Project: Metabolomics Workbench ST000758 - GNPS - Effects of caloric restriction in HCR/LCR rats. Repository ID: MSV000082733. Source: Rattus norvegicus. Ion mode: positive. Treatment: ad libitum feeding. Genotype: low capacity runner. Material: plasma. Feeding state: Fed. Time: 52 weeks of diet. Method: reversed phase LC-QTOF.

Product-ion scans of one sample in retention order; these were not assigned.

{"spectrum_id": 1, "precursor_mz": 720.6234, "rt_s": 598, "x": [161.1342,303.2323,321.2447,369.3505,381.3437,383.3641,579.5241,671.5756,703.5889,720.6148], "intensity": [5,5,5,33,5,100,14,5,6,55]}

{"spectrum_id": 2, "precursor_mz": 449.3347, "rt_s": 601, "x": [59.0637,368.3387,449.3351], "intensity": [100,7,87]}

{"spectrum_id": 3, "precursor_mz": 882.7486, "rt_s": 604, "x": [549.4822,561.4818,563.4965,583.4640,585.4794,609.4805,611.4987,623.4948,865.7164,882.7433], "intensity": [4,20,9,2,4,4,2,6,10,100]}

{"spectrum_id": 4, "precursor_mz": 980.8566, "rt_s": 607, "x": [102.1288,291.2336,655.4678,655.4848,663.5577,931.8198,945.7972,962.7585,963.7236,963.7830], "intensity": [59,11,6,14,5,6,10,5,100,10]}

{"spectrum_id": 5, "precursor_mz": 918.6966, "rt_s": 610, "x": [88.1139,89.1171,116.1448,369.3522,603.5173,605.5434,617.5062,619.5275,901.7655,918.6951], "intensity": [55,10,3,4,2,3,3,3,3,100]}

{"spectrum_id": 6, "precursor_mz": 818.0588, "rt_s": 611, "x": [149.1380,184.0720,369.3610,782.7051], "intensity": [16,100,17,73]}

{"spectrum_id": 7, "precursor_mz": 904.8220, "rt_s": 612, "x": [88.1137,102.1290,369.3539,536.3743,575.5113,601.4998,631.5089,887.7183,887.7667,904.8139], "intensity": [2,28,2,2,1,1,2,1,1,100]}

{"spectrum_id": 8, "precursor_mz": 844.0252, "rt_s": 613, "x": [184.0743], "intensity": [100]}

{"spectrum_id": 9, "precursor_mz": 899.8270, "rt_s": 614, "x": [263.2361,599.4997,600.5029,601.5150,602.5172,603.5319,604.5320,864.7447,882.7561,896.8900], "intensity": [5,50,80,72,100,4,8,8,74,5]}

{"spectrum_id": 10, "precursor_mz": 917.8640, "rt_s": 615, "x": [88.1134,89.1168,613.6030,637.4109,661.4164,914.8812], "intensity": [100,10,4,3,4,2]}

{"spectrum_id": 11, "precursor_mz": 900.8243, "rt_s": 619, "x": [577.5056,599.4967,600.5015,601.5074,602.5170,603.5204,604.5328,605.5358,627.5206,883.7563], "intensity": [12,24,65,92,89,100,15,17,16,88]}

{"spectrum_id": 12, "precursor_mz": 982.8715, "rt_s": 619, "x": [102.1285,369.3490,688.6339,725.5391,947.8290,965.6976,965.7357,965.7759,979.7003,982.8671], "intensity": [23,2,1,1,1,1,1,1,1,100]}

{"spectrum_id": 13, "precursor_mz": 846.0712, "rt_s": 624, "x": [184.0695,547.4683,549.4933,551.5079,575.4911,758.5627,827.6761,827.7309,828.6328,828.6653], "intensity": [18,41,52,44,61,100,99,19,19,6]}

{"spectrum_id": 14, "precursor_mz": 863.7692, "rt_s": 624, "x": [549.4824,551.4960,563.4965,564.5020,575.4962,576.5067,577.5102,603.5280,604.5378,863.7678], "intensity": [9,9,4,6,15,3,11,7,3,100]}

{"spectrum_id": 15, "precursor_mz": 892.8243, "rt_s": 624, "x": [59.0632,88.1137,575.5045,577.5083,589.5181,827.6597,857.6824,857.7077,874.8436,892.8214], "intensity": [1,24,1,2,1,1,1,2,1,100]}

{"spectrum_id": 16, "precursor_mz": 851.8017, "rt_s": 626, "x": [550.4876,551.4913,552.4991,553.5059,554.5080,576.5027,577.5054,578.5098,579.5203,580.5210], "intensity": [14,31,41,38,30,50,100,91,22,19]}

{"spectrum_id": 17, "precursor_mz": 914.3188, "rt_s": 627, "x": [608.8517,609.8616,610.8688,611.8744,612.8802,613.8848,614.8885,914.3174], "intensity": [6,53,58,44,27,11,1,100]}

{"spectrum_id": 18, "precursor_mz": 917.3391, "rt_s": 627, "x": [610.8978,611.8750,612.8793,613.8857,614.8918,914.3811,917.3340], "intensity": [5,26,100,78,17,5,85]}

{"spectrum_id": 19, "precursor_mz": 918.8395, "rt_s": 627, "x": [88.1140,612.8809,613.8859,614.8921,615.8931,918.8412], "intensity": [4,12,100,35,3,10]}

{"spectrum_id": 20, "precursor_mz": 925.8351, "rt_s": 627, "x": [577.5159,578.5197,603.5297,604.5333,606.5499,624.5010,625.5135,626.5185,652.5331,908.7712], "intensity": [48,76,53,100,22,26,30,54,51,81]}

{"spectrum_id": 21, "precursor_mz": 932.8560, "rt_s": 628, "x": [74.0985,88.1136,102.1287,603.5317,879.7421,929.8629,932.8537], "intensity": [1,9,25,1,1,1,100]}

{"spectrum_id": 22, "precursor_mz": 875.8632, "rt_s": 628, "x": [574.4870,575.4975,576.5007,577.5126,578.5157,601.5128,602.5163,604.5308,858.7540,872.9703], "intensity": [10,71,94,68,89,71,100,19,45,9]}

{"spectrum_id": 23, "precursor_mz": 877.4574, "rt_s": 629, "x": [575.4945,576.5012,577.5058,578.5130,579.5210,580.5247,602.5162,603.5214,604.5244,860.7604], "intensity": [22,61,100,97,77,44,57,87,59,16]}

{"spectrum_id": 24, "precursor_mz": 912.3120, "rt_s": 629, "x": [591.5309,606.8436,607.8493,608.8554,609.8616,610.8690,611.8738,612.8790,613.8844,912.3047], "intensity": [1,2,23,27,25,19,13,8,3,100]}

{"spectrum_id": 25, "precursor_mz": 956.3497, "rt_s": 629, "x": [59.0641,578.5262,601.5154,651.6322,920.8436,937.8901,938.8748,939.7798,953.2811,956.3447], "intensity": [6,1,1,2,1,2,2,1,2,100]}

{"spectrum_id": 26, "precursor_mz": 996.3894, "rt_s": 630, "x": [88.1138,100.1092,102.1286,563.4431,601.5187,603.5414,979.6546,979.7054,979.7600,996.3931], "intensity": [13,3,17,2,2,8,3,3,3,100]}

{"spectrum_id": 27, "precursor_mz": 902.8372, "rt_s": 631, "x": [578.5164,579.5209,600.5012,601.5082,602.5175,603.5228,604.5331,605.5369,629.5366,885.7734], "intensity": [19,18,30,55,72,100,70,78,25,63]}

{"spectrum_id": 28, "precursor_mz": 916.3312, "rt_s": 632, "x": [610.8699,611.8751,612.8809,613.8871,614.8889,916.3314], "intensity": [4,45,42,17,2,100]}

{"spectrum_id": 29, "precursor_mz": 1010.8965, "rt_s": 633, "x": [102.1285,369.3486,551.4916,633.6305,642.4799,716.6711,726.5424,992.7964,993.8402,1010.8936], "intensity": [20,3,1,1,2,1,1,5,1,100]}

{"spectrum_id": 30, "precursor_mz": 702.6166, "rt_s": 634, "x": [147.1157,149.1345,161.1317,203.1785,257.2277,297.2616,369.3479,381.3508,383.3638,702.6102], "intensity": [5,3,3,5,5,5,18,65,100,65]}

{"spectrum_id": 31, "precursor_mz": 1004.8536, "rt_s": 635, "x": [291.2301,367.3320,369.3490,691.6485,705.6315,944.7631,969.8014,969.8732,987.8612,1004.8510], "intensity": [4,3,24,4,5,2,2,12,3,100]}

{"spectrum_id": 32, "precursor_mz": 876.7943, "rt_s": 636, "x": [265.2517,575.4979,577.5118,579.0874,579.2745,579.5240,603.5267,605.5377,859.7652,876.7888], "intensity": [8,26,100,10,9,16,92,11,20,53]}

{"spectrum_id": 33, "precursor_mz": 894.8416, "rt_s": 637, "x": [88.1136,369.3577,578.5128,829.6470,847.6589,859.7045,877.5984,877.7061,877.8440,894.8365], "intensity": [22,1,1,1,1,2,1,1,1,100]}

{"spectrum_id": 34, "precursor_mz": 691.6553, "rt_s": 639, "x": [135.1164,147.1169,161.1322,243.2093,369.3491,370.3528,674.5873], "intensity": [2,3,3,2,82,100,3]}

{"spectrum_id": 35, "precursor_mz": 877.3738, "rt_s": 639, "x": [265.2514,575.4980,576.5013,577.5121,578.5162,579.5278,580.5317,603.5282,604.5327,860.7670], "intensity": [3,22,14,100,57,20,13,75,48,4]}

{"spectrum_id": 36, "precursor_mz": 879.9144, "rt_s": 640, "x": [576.5003,577.5087,578.5156,579.5214,580.5245,581.5360,582.5378,604.5329,605.5361,606.5389], "intensity": [11,32,69,100,82,19,14,34,68,61]}

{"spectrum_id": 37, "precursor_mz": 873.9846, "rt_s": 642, "x": [574.5249,575.4930,575.5381,576.5040,576.5387,577.5103,600.5067,786.5853,856.7595,856.7963], "intensity": [22,86,41,77,73,19,57,100,51,42]}

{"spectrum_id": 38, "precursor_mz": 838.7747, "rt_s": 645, "x": [537.4848,551.4988,565.5128,579.5284,593.5443,838.7761], "intensity": [15,22,51,13,2,100]}

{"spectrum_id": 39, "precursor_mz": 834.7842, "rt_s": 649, "x": [369.3521,535.5061,537.5182,561.5178,565.5251,575.4921,577.5151,799.8209,817.6570,834.7792], "intensity": [7,11,73,89,6,19,13,7,7,100]}

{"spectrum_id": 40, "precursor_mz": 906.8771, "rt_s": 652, "x": [577.5115,578.5164,579.5209,603.5289,604.5327,605.5381,606.5481,607.5522,632.5626,633.5683], "intensity": [26,22,20,19,59,85,83,100,21,35]}

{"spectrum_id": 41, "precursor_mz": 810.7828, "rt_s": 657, "x": [184.0725,537.5190,551.4958,565.5477,750.5757,793.7562,810.7820], "intensity": [8,100,10,5,8,11,28]}

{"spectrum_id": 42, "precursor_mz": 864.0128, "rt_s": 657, "x": [562.5203,563.5348,564.5387,565.5516,566.5544,578.5202,589.5496,590.5551,604.5342,846.7914], "intensity": [18,55,100,21,38,10,22,50,16,26]}

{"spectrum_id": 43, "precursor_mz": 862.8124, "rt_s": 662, "x": [561.5216,563.5345,565.5504,575.5014,577.5135,589.5525,591.5712,603.5346,845.7861,862.8135], "intensity": [20,36,80,12,7,59,5,9,16,100]}

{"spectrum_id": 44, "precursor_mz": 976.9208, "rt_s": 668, "x": [88.1135,369.3522,607.4429,647.5647,688.6472,923.9305,959.7795,973.6605,973.7769,976.9125], "intensity": [11,2,1,1,1,1,1,2,1,100]}

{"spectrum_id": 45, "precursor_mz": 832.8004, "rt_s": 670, "x": [503.4790,505.5034,531.5106,533.5239,533.5640,535.5411,649.5052,815.6260,815.8389,832.8027], "intensity": [3,2,20,24,3,44,4,3,10,100]}

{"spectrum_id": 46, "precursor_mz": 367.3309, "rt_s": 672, "x": [88.1137,133.0979,159.1133,163.1693,201.0363,220.9686,241.2055,280.0945,287.2678,350.3015], "intensity": [39,23,25,13,9,20,21,100,11,19]}

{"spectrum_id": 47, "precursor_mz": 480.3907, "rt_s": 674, "x": [88.1136,89.1165,90.1216,102.1288,223.0679,281.0536,390.9768,463.1325,463.3730,480.3900], "intensity": [97,36,3,5,7,5,5,5,9,100]}

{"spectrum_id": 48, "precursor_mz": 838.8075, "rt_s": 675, "x": [537.5191,551.4967,565.5023,565.5513,579.5320,593.5776,761.4908,778.6208,821.7717,838.8135], "intensity": [17,12,4,100,9,10,7,7,8,41]}

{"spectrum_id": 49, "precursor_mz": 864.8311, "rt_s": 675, "x": [537.5240,563.5347,565.5505,577.5110,579.5328,591.5665,593.5840,605.5433,847.8032,864.8288], "intensity": [7,37,78,14,4,100,14,8,18,98]}

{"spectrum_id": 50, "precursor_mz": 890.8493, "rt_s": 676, "x": [563.5357,575.5008,589.5517,591.5662,593.5793,603.5290,617.5811,619.6012,873.8197,890.8437], "intensity": [5,10,22,44,65,9,43,5,12,100]}

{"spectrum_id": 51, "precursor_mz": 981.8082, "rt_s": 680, "x": [88.1148,291.2256,348.2588,655.4745,656.4896,964.7282,964.8710,965.8423,978.6571,981.8199], "intensity": [1,2,1,1,2,25,2,26,1,100]}

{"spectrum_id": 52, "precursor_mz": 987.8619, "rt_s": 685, "x": [575.4996,576.5009,601.5141,602.5162,687.6227,688.6238,689.6373,690.6411,714.6375,970.8741], "intensity": [13,17,39,66,35,77,41,100,27,33]}

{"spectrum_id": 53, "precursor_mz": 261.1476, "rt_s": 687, "x": [98.9759,99.9788,116.9901,139.9996,141.0030,158.9970,159.0047,159.9977,201.0663,261.1475], "intensity": [97,100,15,25,17,9,18,71,33,34]}

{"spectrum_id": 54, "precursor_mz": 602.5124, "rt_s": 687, "x": [88.1139,369.3445,413.2708,483.3691,525.2245,585.4050,602.5064], "intensity": [100,6,13,4,11,8,63]}

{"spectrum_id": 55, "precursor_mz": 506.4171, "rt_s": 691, "x": [74.1006,88.1137,102.1292,116.1434,489.2282,506.4147], "intensity": [3,25,5,100,3,35]}

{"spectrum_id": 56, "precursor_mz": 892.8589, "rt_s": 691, "x": [577.5165,591.5662,593.5823,605.5499,619.5963,621.6155,647.6247,857.7053,875.8418,892.8598], "intensity": [18,19,85,9,89,7,5,8,18,100]}

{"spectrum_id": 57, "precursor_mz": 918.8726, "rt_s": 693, "x": [575.4991,591.5630,603.5303,617.5794,619.5954,621.6108,645.6125,647.6193,901.8561,918.8708], "intensity": [5,4,12,22,44,67,41,6,18,100]}

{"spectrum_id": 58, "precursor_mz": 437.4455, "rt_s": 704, "x": [88.1130,149.0237,256.9641,274.9762,316.9837,350.3399,420.2818,420.3141,420.3611,437.4461], "intensity": [100,10,68,17,12,20,9,22,8,64]}

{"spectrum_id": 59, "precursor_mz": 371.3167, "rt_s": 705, "x": [59.0634,88.1128,129.0550,166.9540,267.0014,268.2617,268.9771,281.0475,354.3666,355.0672], "intensity": [26,37,41,26,100,65,42,23,36,34]}

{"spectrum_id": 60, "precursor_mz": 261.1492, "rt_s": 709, "x": [98.9759,99.9804,140.0030,141.0062,141.0385,158.9942,159.0340,159.9974,160.0353,201.0609], "intensity": [100,27,17,23,19,25,22,25,20,25]}
